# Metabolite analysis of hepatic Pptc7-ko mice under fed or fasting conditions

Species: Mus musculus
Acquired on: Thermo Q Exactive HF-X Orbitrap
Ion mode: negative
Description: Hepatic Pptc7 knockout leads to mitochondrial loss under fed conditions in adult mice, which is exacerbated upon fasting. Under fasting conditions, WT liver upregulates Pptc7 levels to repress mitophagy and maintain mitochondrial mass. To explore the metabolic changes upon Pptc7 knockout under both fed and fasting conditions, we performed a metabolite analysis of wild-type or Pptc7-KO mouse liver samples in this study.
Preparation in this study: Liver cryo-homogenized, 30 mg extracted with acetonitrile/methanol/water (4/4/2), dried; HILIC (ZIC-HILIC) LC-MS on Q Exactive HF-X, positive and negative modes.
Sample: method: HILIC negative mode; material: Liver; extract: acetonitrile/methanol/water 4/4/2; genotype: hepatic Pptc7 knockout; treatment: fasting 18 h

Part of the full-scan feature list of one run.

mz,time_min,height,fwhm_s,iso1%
232.961,1.04,1.2e6,5,-
187.133,1.04,1.2e6,7,-
114.019,1.04,8.8e5,5,-
236.132,1.04,6.6e5,5,-
137.035,1.05,1.3e6,5,-
145.050,1.05,6.6e5,16,-
211.072,1.05,6.3e5,6,-
489.322,1.06,9.3e5,9,34
529.284,1.06,7.4e5,9,-
244.028,1.07,1.4e6,5,-
233.012,1.07,6.8e5,4,-
244.897,1.08,4.3e6,4,-
189.033,1.08,1.2e6,9,-
212.908,1.08,6.9e5,4,-
296.082,1.09,8.6e5,5,-
515.304,1.09,2.7e6,7,30
511.256,1.09,2.1e6,9,-
356.103,1.09,1.8e6,4,-
211.058,1.09,1.2e6,8,-
251.015,1.09,1.0e6,5,-
359.078,1.09,8.9e5,4,-
407.280,1.10,3.5e6,14,-
747.518,1.10,2.9e6,5,-
494.258,1.10,2.3e6,10,33
243.044,1.10,1.7e6,10,-
620.292,1.10,1.6e6,18,-
359.186,1.10,1.2e6,8,-
773.534,1.10,9.8e5,5,66
745.503,1.10,7.5e5,5,71
578.277,1.10,7.1e5,5,-
743.542,1.10,6.4e5,17,-
214.033,1.10,6.0e5,8,-
80.964,1.11,1.9e6,7,-
235.921,1.11,6.4e5,30,-
125.899,1.12,3.2e6,33,-
94.980,1.13,4.0e6,59,-
73.028,1.13,1.4e6,35,-
304.078,1.14,2.0e6,8,-
748.522,1.14,1.4e6,5,-
811.532,1.14,6.7e5,14,-
145.086,1.14,6.2e5,7,-
241.083,1.14,3.9e6,8,13
171.011,1.14,8.6e5,8,-
619.289,1.15,5.2e6,16,-
147.946,1.15,3.2e6,33,-
414.887,1.15,1.8e6,56,-
336.909,1.15,1.7e6,56,-
474.853,1.15,1.7e6,38,29
301.104,1.15,1.2e6,8,-
371.868,1.15,1.0e6,35,-
456.843,1.15,9.9e5,51,40
365.233,1.15,8.1e5,28,-
186.113,1.15,7.2e5,9,-
209.045,1.15,6.7e5,23,-
119.975,1.16,3.7e6,14,-
149.944,1.16,1.5e6,33,-
127.896,1.16,1.3e6,22,-
308.100,1.16,1.2e6,9,-
345.207,1.16,1.1e6,7,-
132.928,1.16,8.5e5,25,-
166.050,1.16,7.7e5,10,-
534.820,1.16,7.0e5,52,-
75.008,1.16,6.7e5,53,-
164.038,1.17,4.1e6,14,7
91.029,1.17,1.1e6,52,-
103.956,1.17,1.0e6,24,-
248.079,1.18,1.8e6,8,-
193.022,1.19,6.6e5,8,-
132.867,1.20,1.7e6,18,-
134.864,1.20,1.3e6,13,-
206.959,1.20,9.5e5,36,-
167.931,1.20,2.0e6,5,-
169.928,1.20,7.5e5,5,-
516.810,1.21,9.5e5,39,-
594.787,1.21,8.7e5,34,-
396.876,1.21,7.6e5,37,33
205.867,1.21,6.3e5,20,-
129.018,1.22,3.2e6,13,-
214.832,1.22,7.1e5,17,-
212.834,1.22,6.5e5,17,-
235.953,1.23,3.9e6,42,-
115.003,1.23,2.7e6,7,-
130.930,1.23,1.7e6,36,-
203.868,1.24,6.2e5,19,-
211.021,1.26,7.8e5,15,-
85.028,1.26,7.2e5,13,-
215.837,1.27,1.1e6,4,-
85.003,1.28,1.9e6,8,-
430.835,1.28,9.3e5,35,-
352.857,1.28,7.1e5,36,-
372.865,1.28,7.1e5,36,-
370.868,1.29,4.1e6,35,-
313.931,1.29,1.4e6,40,-
452.817,1.29,8.7e5,36,-
274.880,1.29,7.9e5,36,-
199.890,1.29,7.9e5,6,-
135.970,1.30,3.2e6,12,-
135.044,1.30,2.4e6,8,-
210.853,1.30,8.1e5,6,-
206.012,1.30,6.3e5,18,-
195.935,1.32,9.6e5,5,-
208.856,1.33,1.2e6,6,-
95.933,1.33,9.5e5,5,-
242.049,1.34,8.7e5,18,-
470.827,1.35,6.5e5,36,-
140.908,1.36,1.1e6,6,-
511.518,1.36,1.1e6,5,29
154.876,1.36,9.8e5,10,-
146.850,1.36,9.5e5,6,-
497.569,1.36,9.5e5,5,-
232.694,1.36,6.5e5,9,-
119.975,1.40,3.7e6,9,-
79.956,1.40,1.4e6,4,-
211.802,1.40,1.1e6,6,-
212.199,1.40,7.3e5,5,-
500.287,1.41,3.9e6,5,-
594.272,1.41,2.7e6,25,27
136.990,1.41,2.0e6,35,-
80.964,1.41,1.0e6,9,-
140.968,1.42,5.3e6,10,-
232.961,1.42,2.1e6,9,-
296.980,1.42,1.8e6,5,-
294.005,1.42,1.6e6,5,-
217.878,1.42,1.1e6,15,-
572.805,1.42,9.9e5,36,-
227.997,1.42,6.6e5,7,-
175.017,1.47,9.7e5,11,-
119.975,1.48,3.9e6,4,-
516.281,1.50,3.2e6,5,-
135.970,1.50,3.1e6,4,-
158.938,1.50,1.7e6,70,-
264.000,1.50,1.4e6,6,21
91.029,1.50,1.1e6,4,-
159.029,1.50,8.2e5,12,-
500.287,1.51,5.3e6,15,-
150.022,1.51,2.3e6,16,-
447.134,1.51,1.2e6,10,22
84.950,1.52,3.4e6,19,-
287.088,1.53,1.1e6,8,-
194.049,1.53,9.5e5,18,-
580.292,1.54,4.3e6,22,-
501.288,1.54,1.9e6,21,22
101.023,1.55,3.4e6,11,-
119.975,1.55,3.3e6,2,-
181.994,1.55,1.9e6,6,-
177.033,1.55,1.1e6,16,-
124.983,1.59,9.1e5,3,-
161.913,1.61,3.2e6,5,-
209.948,1.61,2.8e6,5,13
162.939,1.61,2.7e6,6,-
316.921,1.61,2.0e6,5,-
243.899,1.61,1.7e6,9,-
214.906,1.61,1.6e6,5,-
148.969,1.61,1.1e6,13,-
250.891,1.61,8.4e5,5,-
147.962,1.61,6.6e5,11,-
583.267,1.62,5.0e6,5,31
212.908,1.62,3.7e6,5,-
231.943,1.62,3.5e6,5,-
599.263,1.62,2.8e6,5,26
248.893,1.62,2.2e6,5,-
401.898,1.62,2.0e6,4,-
150.920,1.62,1.8e6,6,-
597.247,1.62,1.6e6,6,30
668.244,1.62,1.5e6,4,26
198.904,1.62,1.4e6,9,-
176.923,1.62,1.4e6,9,-
417.873,1.62,1.1e6,4,-
332.895,1.62,8.9e5,4,-
134.894,1.62,8.7e5,8,-
245.894,1.62,8.5e5,9,-
152.918,1.62,8.4e5,6,-
486.876,1.62,8.2e5,5,-
502.850,1.62,7.9e5,4,-
317.902,1.62,7.5e5,8,-
223.872,1.62,7.5e5,12,-
178.921,1.62,6.8e5,8,-
684.242,1.62,6.1e5,5,39
753.223,1.62,6.0e5,4,-
290.063,1.63,4.5e6,12,10
185.889,1.63,9.3e5,26,-
221.874,1.64,1.1e6,17,-
581.295,1.65,1.4e6,20,21
146.849,1.65,8.4e5,15,-
147.079,1.65,6.9e5,9,-
159.964,1.65,6.9e5,13,-
187.887,1.65,6.5e5,33,-
511.256,1.66,1.3e6,22,-
484.273,1.66,1.1e6,15,-
497.569,1.66,9.7e5,16,-
499.001,1.66,7.0e5,9,-
531.300,1.66,2.6e6,27,28
227.067,1.68,3.3e6,17,-
151.006,1.69,9.7e5,9,-
84.950,1.70,3.7e6,5,-
181.017,1.70,6.7e5,9,-
135.970,1.71,3.0e6,7,-
227.997,1.71,1.3e6,6,-
494.258,1.71,1.3e6,14,-
232.961,1.71,8.4e5,5,-
